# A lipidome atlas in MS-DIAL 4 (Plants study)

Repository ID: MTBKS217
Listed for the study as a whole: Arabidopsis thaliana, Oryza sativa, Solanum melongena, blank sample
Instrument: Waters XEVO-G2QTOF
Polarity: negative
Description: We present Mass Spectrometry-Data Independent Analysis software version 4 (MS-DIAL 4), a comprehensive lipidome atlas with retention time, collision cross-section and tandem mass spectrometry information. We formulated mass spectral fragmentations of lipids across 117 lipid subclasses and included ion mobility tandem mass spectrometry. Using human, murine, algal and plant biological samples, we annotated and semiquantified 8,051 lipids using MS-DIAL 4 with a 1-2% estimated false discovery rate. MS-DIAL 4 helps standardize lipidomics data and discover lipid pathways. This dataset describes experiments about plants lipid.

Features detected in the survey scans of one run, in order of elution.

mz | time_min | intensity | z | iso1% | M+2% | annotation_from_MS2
716.528 | 4.47 | 3.0e3 | 1 | 42 | - |
951.518 | 4.51 | 5.4e5 | 1 | 73 | 42 |
965.532 | 4.51 | 1.4e4 | 1 | 75 | 48 |
825.578 | 4.51 | 9.3e3 | - | - | - |
968.523 | 4.51 | 5.4e3 | - | - | - |
951.765 | 4.51 | 3.4e3 | - | - | - |
942.489 | 4.51 | 1.8e3 | 1 | 79 | - |
970.527 | 4.51 | 1.5e3 | - | - | - |
827.577 | 4.51 | 1.5e3 | - | - | - |
1001.544 | 4.51 | 1.5e3 | - | - | - |
990.539 | 4.55 | 3.0e3 | 1 | 81 | - |
830.596 | 4.56 | 3.9e4 | 1 | 48 | 14 | PC 36:2, C44H84NO8P [M+HCOO]-
826.579 | 4.60 | 4.2e3 | - | - | - |
856.610 | 4.60 | 2.7e3 | - | - | - |
818.590 | 4.60 | 1.7e3 | - | - | - |
1528.128 | 4.60 | 1.6e3 | 1 | 74 | 30 |
815.562 | 4.62 | 2.2e3 | - | - | - |
742.543 | 4.63 | 4.2e4 | 1 | 50 | 15 |
1486.091 | 4.63 | 1.9e3 | 1 | 112 | - |
813.578 | 4.65 | 9.7e2 | - | - | - |
1015.660 | 4.66 | 2.1e3 | 1 | 52 | - |
768.558 | 4.67 | 5.9e3 | 1 | 51 | 18 |
965.646 | 4.67 | 2.9e3 | 1 | 56 | 22 |
851.593 | 4.67 | 1.5e3 | 1 | 53 | - |
814.566 | 4.68 | 3.9e3 | - | - | - |
933.507 | 4.69 | 1.3e3 | 1 | 70 | 55 |
367.361 | 4.71 | 9.0e2 | - | - | - |
801.576 | 4.71 | 1.5e4 | 1 | 49 | - |
791.549 | 4.71 | 3.7e3 | 1 | 57 | 40 |
818.571 | 4.71 | 3.0e3 | 1 | 43 | - |
915.557 | 4.71 | 2.4e3 | 1 | 65 | 23 |
844.608 | 4.71 | 1.8e3 | 1 | 63 | - |
815.571 | 4.72 | 1.8e3 | 1 | 47 | - |
581.530 | 4.72 | 1.5e3 | - | - | - |
176.844 | 4.72 | 1.3e3 | - | - | - |
992.656 | 4.73 | 1.2e3 | 1 | 58 | - |
840.586 | 4.73 | 1.1e3 | 1 | 55 | - |
991.661 | 4.75 | 2.5e3 | 1 | 50 | 28 |
857.615 | 4.75 | 1.4e3 | 1 | 44 | - |
1066.497 | 4.77 | 2.7e3 | 1 | 44 | - |
990.531 | 4.77 | 1.7e3 | 1 | 36 | 25 |
943.487 | 4.77 | 1.1e3 | - | - | - |
989.547 | 4.77 | 1.0e3 | - | - | - |
951.516 | 4.78 | 2.8e4 | 1 | 73 | 45 |
1065.499 | 4.78 | 2.5e3 | - | - | - |
968.507 | 4.78 | 1.7e3 | 1 | 71 | 49 |
784.541 | 4.78 | 1.7e3 | 1 | 46 | - |
670.566 | 4.78 | 1.1e3 | - | - | - |
844.592 | 4.78 | 2.1e3 | - | - | - |
774.600 | 4.78 | 1.1e3 | 1 | 67 | 24 |
768.558 | 4.81 | 7.2e3 | 1 | 51 | 17 | PE 38:3, C43H80NO8P [M-H]-
741.547 | 4.81 | 1.4e3 | - | - | - |
832.609 | 4.84 | 1.2e4 | 1 | 50 | 14 |
860.650 | 4.86 | 2.4e4 | 1 | 51 | 18 | C47H90NO12-
827.592 | 4.86 | 1.3e4 | 1 | 63 | 19 |
850.620 | 4.86 | 5.3e3 | 1 | 54 | 53 |
974.632 | 4.86 | 3.0e3 | 1 | 66 | 23 |
814.642 | 4.86 | 2.0e3 | 1 | 54 | - |
817.564 | 4.86 | 1.9e3 | - | - | - |
941.568 | 4.86 | 1.4e3 | 1 | 56 | - |
928.640 | 4.86 | 1.1e3 | - | - | - |
877.645 | 4.88 | 3.2e3 | 1 | 53 | 17 |
912.615 | 4.88 | 1.4e3 | - | - | - |
661.511 | 4.88 | 9.5e2 | - | - | - |
1017.677 | 4.90 | 2.0e3 | 1 | 51 | 19 |
831.592 | 4.91 | 9.3e2 | - | - | - |
822.582 | 4.93 | 8.9e2 | - | - | - |
744.560 | 4.93 | 2.1e3 | 1 | 63 | - |
109.041 | 4.93 | 1.7e3 | - | - | - |
695.463 | 4.94 | 8.3e2 | - | - | - |
450.353 | 4.95 | 1.1e3 | 1 | 37 | - |
935.522 | 4.96 | 1.0e4 | 1 | 74 | 43 |
997.525 | 4.97 | 1.5e3 | - | - | - |
828.579 | 4.98 | 9.7e2 | - | - | - |
861.634 | 4.98 | 8.3e2 | - | - | - |
844.648 | 4.99 | 1.9e3 | 1 | 36 | - |
798.560 | 4.99 | 1.3e3 | 1 | 47 | 23 |
842.623 | 5.00 | 6.7e3 | - | - | - |
684.582 | 5.00 | 1.1e3 | 1 | 40 | - |
858.625 | 5.02 | 7.2e3 | 1 | 67 | 25 | PC 38:2, C46H88NO8P [M+HCOO]-
956.619 | 5.02 | 1.3e3 | 1 | 39 | - |
868.543 | 5.06 | 9.0e2 | - | - | - |
770.574 | 5.07 | 2.5e4 | 1 | 48 | 14 |
1542.144 | 5.08 | 1.0e3 | - | - | - |
838.562 | 5.08 | 9.3e2 | 1 | 66 | - |
773.572 | 5.08 | 8.6e2 | - | - | - |
1543.166 | 5.08 | 8.6e2 | 1 | 72 | - |
874.666 | 5.08 | 4.5e3 | 1 | 63 | 24 |
988.642 | 5.08 | 9.3e2 | - | - | - |
865.636 | 5.10 | 1.7e3 | 1 | 72 | 48 |
998.525 | 5.10 | 1.5e3 | - | - | - |
953.534 | 5.11 | 2.8e3 | - | - | - |
864.640 | 5.11 | 2.6e3 | 1 | 54 | 47 |
891.655 | 5.11 | 1.4e3 | 1 | 56 | - |
627.481 | 5.11 | 1.3e3 | 1 | 45 | 34 |
843.596 | 5.12 | 1.5e3 | - | - | - |
637.508 | 5.12 | 1.1e3 | - | - | - |
848.629 | 5.13 | 8.8e2 | 1 | 52 | - |
856.652 | 5.14 | 1.5e3 | - | - | - |
831.611 | 5.14 | 9.4e2 | - | - | - |
100.933 | 5.15 | 2.8e3 | - | - | - |
847.611 | 5.15 | 8.9e2 | - | - | - |
842.597 | 5.16 | 2.7e3 | - | - | - |
846.618 | 5.16 | 1.6e3 | 1 | 47 | - |
819.578 | 5.16 | 1.1e3 | 1 | 73 | 49 |
829.610 | 5.16 | 3.8e3 | 1 | 47 | - |
873.644 | 5.16 | 1.2e3 | 1 | 77 | - |
969.528 | 5.17 | 6.5e3 | 1 | 81 | 53 |
158.976 | 5.17 | 2.9e3 | - | - | - |
609.563 | 5.17 | 1.3e3 | - | - | - |
883.544 | 5.19 | 2.0e3 | 1 | 53 | - |
884.642 | 5.19 | 8.5e2 | 1 | 88 | - |
688.571 | 5.20 | 2.0e3 | 1 | 45 | 34 |
1083.506 | 5.20 | 9.6e2 | 1 | 94 | - |
812.574 | 5.20 | 4.3e3 | 1 | 65 | - |
715.586 | 5.20 | 2.2e3 | - | - | - |
178.842 | 5.20 | 1.9e3 | - | - | - |
180.841 | 5.20 | 1.1e3 | - | - | - |
983.539 | 5.20 | 1.1e3 | - | - | - |
698.596 | 5.22 | 7.5e3 | 1 | 47 | 12 |
955.533 | 5.22 | 3.1e3 | - | - | - |
197.807 | 5.22 | 8.7e2 | - | - | - |
255.824 | 5.22 | 8.3e2 | - | - | - |
1592.142 | 5.24 | 2.0e3 | - | - | - |
1545.133 | 5.24 | 1.7e3 | 1 | 107 | 96 |
937.538 | 5.28 | 8.3e5 | 1 | 73 | 40 |
951.552 | 5.28 | 2.1e4 | 1 | 80 | 44 |
937.882 | 5.28 | 9.2e3 | - | - | - |
981.531 | 5.28 | 2.4e3 | 1 | 91 | - |
1081.414 | 5.28 | 9.0e2 | - | - | - |
936.535 | 5.28 | 8.5e2 | - | - | - |
954.535 | 5.30 | 6.4e3 | - | - | - |
927.509 | 5.30 | 3.1e3 | 1 | 71 | 67 |
989.509 | 5.30 | 2.0e3 | 1 | 59 | - |
987.560 | 5.31 | 1.5e3 | - | - | - |
888.682 | 5.34 | 1.0e4 | 1 | 57 | 21 | C49H94NO12-
1051.514 | 5.34 | 9.3e3 | 1 | 103 | 53 |
976.564 | 5.34 | 2.9e3 | 1 | 72 | 35 |
975.565 | 5.34 | 2.6e3 | - | - | - |
178.842 | 5.34 | 2.1e3 | - | - | - |
988.564 | 5.34 | 1.7e3 | - | - | - |
956.530 | 5.34 | 1.7e3 | - | - | - |
878.651 | 5.37 | 2.7e3 | - | - | - |
1002.655 | 5.37 | 2.1e3 | 1 | 88 | - |
1045.712 | 5.39 | 9.4e2 | 1 | 60 | - |
997.558 | 5.41 | 2.6e3 | 1 | 67 | 42 |
879.644 | 5.42 | 3.5e3 | 1 | 58 | - |
814.587 | 5.42 | 3.2e3 | 1 | 45 | 18 |
717.599 | 5.42 | 1.5e3 | - | - | - |
695.469 | 5.42 | 1.1e3 | - | - | - |
700.610 | 5.43 | 3.4e3 | 1 | 38 | - |
690.582 | 5.43 | 1.8e3 | 1 | 45 | 45 |
842.592 | 5.43 | 1.2e3 | 1 | 78 | 22 |
176.844 | 5.44 | 1.2e3 | - | - | - |
999.560 | 5.44 | 1.0e3 | - | - | - |
856.609 | 5.44 | 8.8e2 | 1 | 56 | - |
863.661 | 5.45 | 1.1e3 | 1 | 60 | 29 |
889.666 | 5.45 | 1.1e3 | - | - | - |
862.647 | 5.46 | 2.2e3 | - | - | - |
672.572 | 5.46 | 1.1e3 | 1 | 54 | 83 |
922.637 | 5.46 | 8.7e2 | - | - | - |
682.602 | 5.47 | 5.4e3 | 1 | 49 | 14 |
796.579 | 5.47 | 3.0e3 | 1 | 69 | - |
699.595 | 5.47 | 1.8e3 | - | - | - |
984.647 | 5.47 | 1.4e3 | 1 | 71 | - |
974.723 | 5.47 | 1.3e3 | - | - | - |
938.666 | 5.47 | 8.9e2 | - | - | - |
870.669 | 5.49 | 1.0e4 | 1 | 53 | - | C49H92NO11-
712.613 | 5.49 | 8.5e3 | 1 | 46 | 17 | C42H82NO7-
826.590 | 5.49 | 5.6e3 | 1 | 55 | 26 |
702.585 | 5.49 | 3.9e3 | 1 | 47 | 41 |
729.603 | 5.49 | 3.6e3 | 1 | 45 | - |
860.640 | 5.49 | 3.2e3 | 1 | 44 | - |
730.603 | 5.49 | 1.9e3 | - | - | - |
750.637 | 5.49 | 1.3e3 | - | - | - |
666.606 | 5.49 | 9.8e2 | 1 | 45 | - |
765.626 | 5.49 | 9.4e2 | - | - | - |
886.659 | 5.51 | 4.1e3 | 1 | 86 | 41 |
811.625 | 5.51 | 2.8e3 | 1 | 41 | 15 |
810.606 | 5.51 | 1.3e3 | - | - | - |
1000.740 | 5.53 | 2.0e3 | 1 | 71 | - |
798.606 | 5.54 | 1.6e4 | 1 | 56 | 16 | PE 40:2, C45H86NO8P [M-H]-
892.666 | 5.54 | 1.4e3 | 1 | 65 | 68 |
902.696 | 5.56 | 3.3e3 | 1 | 60 | 22 |
919.691 | 5.56 | 9.2e2 | - | - | - |
1016.672 | 5.57 | 1.0e3 | 1 | 73 | - |
879.642 | 5.57 | 1.0e3 | - | - | - |
975.567 | 5.58 | 1.4e3 | - | - | - |
870.624 | 5.58 | 1.0e3 | - | - | - |
937.537 | 5.60 | 4.1e4 | 1 | 80 | 46 |
1052.520 | 5.60 | 4.0e3 | 1 | 61 | 27 |
954.528 | 5.60 | 2.7e3 | 1 | 84 | 50 |
178.843 | 5.60 | 1.9e3 | - | - | - |
927.510 | 5.60 | 1.8e3 | 1 | 78 | 75 |
976.561 | 5.60 | 1.7e3 | 1 | 59 | 31 |
1005.535 | 5.60 | 1.3e3 | 1 | 65 | - |
952.551 | 5.60 | 1.0e3 | - | - | - |
951.561 | 5.60 | 8.6e2 | - | - | - |
930.504 | 5.60 | 8.4e2 | 1 | 40 | - |
1051.520 | 5.62 | 3.4e3 | - | - | - |
